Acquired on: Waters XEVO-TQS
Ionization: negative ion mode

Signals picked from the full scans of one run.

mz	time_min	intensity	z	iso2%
280.661	18.33	3.2e6	-	-
284.566	18.33	2.9e6	-	-
150.637	18.33	2.8e6	-	-
326.049	18.37	3.9e6	-	-
295.193	18.42	4.3e6	-	-
284.438	18.42	4.3e6	-	-
255.758	18.42	3.7e6	-	-
308.893	18.42	3.2e6	-	-
294.809	18.42	3.1e6	-	-
213.249	18.46	3.8e6	-	-
268.690	18.46	3.4e6	-	-
151.277	18.46	3.2e6	-	-
353.064	18.46	3.1e6	-	-
277.268	18.51	4.0e6	-	-
337.124	18.51	4.0e6	-	-
281.365	18.51	3.9e6	-	-
114.528	18.51	3.2e6	-	-
212.929	18.55	3.7e6	-	-
220.868	18.55	3.2e6	-	-
314.910	18.55	2.7e6	-	-
242.250	18.59	4.0e6	-	-
284.374	18.59	3.9e6	-	-
340.133	18.59	3.9e6	-	-
295.129	18.59	3.4e6	-	-
142.634	18.59	3.0e6	-	-
133.479	18.59	2.6e6	-	-
142.698	18.64	4.1e6	-	-
232.455	18.64	4.0e6	-	-
325.985	18.64	3.8e6	-	-
312.030	18.64	3.4e6	-	-
224.645	18.64	2.8e6	-	-
224.965	18.68	3.3e6	-	-
158.768	18.68	3.2e6	-	-
326.177	18.68	3.1e6	-	-
141.225	18.73	4.3e6	-	-
242.314	18.73	3.8e6	-	-
239.113	18.73	3.6e6	-	-
353.128	18.73	3.3e6	-	-
310.429	18.73	3.2e6	-	-
150.573	18.73	2.8e6	-	-
158.896	18.77	4.2e6	-	-
143.402	18.77	4.2e6	-	-
77.073	18.77	4.0e6	-	-
156.591	18.77	2.9e6	-	-
155.246	18.77	2.8e6	-	-
241.994	18.81	4.3e6	-	-
287.383	18.86	3.5e6	-	-
294.873	18.86	3.0e6	-	-
94.552	18.86	3.0e6	-	-
281.365	18.90	3.4e6	-	-
264.593	18.90	3.3e6	-	-
169.267	18.90	3.2e6	-	-
76.753	18.90	3.1e6	-	-
312.222	18.95	3.4e6	-	-
337.252	18.95	3.1e6	-	-
135.399	18.99	3.8e6	-	-
252.941	18.99	3.8e6	-	-
238.985	18.99	3.5e6	-	-
221.252	18.99	3.2e6	-	-
325.729	18.99	2.9e6	-	-
242.250	19.03	3.9e6	-	-
309.789	19.03	3.9e6	-	-
309.725	19.03	3.3e6	-	-
296.666	19.08	4.2e6	-	-
283.990	19.08	4.1e6	-	-
185.336	19.08	4.1e6	-	-
150.637	19.08	4.0e6	-	-
269.394	19.08	3.9e6	-	-
140.649	19.08	3.8e6	-	-
179.447	19.12	3.9e6	-	-
326.049	19.12	3.8e6	-	-
76.689	19.12	3.7e6	-	-
353.064	19.12	3.4e6	-	-
94.680	19.12	2.9e6	-	-
310.301	19.17	4.3e6	-	-
242.122	19.17	4.1e6	-	-
326.305	19.17	3.9e6	-	-
158.832	19.17	3.8e6	-	-
336.868	19.17	3.3e6	-	-
255.822	19.21	4.1e6	-	-
133.479	19.21	3.9e6	-	-
295.257	19.21	3.5e6	-	-
150.701	19.25	3.7e6	-	-
283.926	19.25	3.7e6	-	-
224.965	19.25	3.3e6	-	-
158.960	19.25	3.0e6	-	-
212.929	19.30	3.9e6	-	-
238.921	19.30	3.3e6	-	-
168.627	19.30	3.3e6	-	-
154.734	19.30	3.2e6	-	-
325.729	19.34	3.9e6	-	-
173.236	19.34	3.4e6	-	-
138.216	19.34	3.2e6	-	-
253.133	19.34	3.1e6	-	-
154.926	19.38	4.1e6	-	-
309.341	19.38	3.9e6	-	-
151.277	19.38	3.0e6	-	-
255.886	19.43	4.3e6	-	-
253.197	19.43	4.3e6	-	-
309.597	19.43	4.3e6	-	-
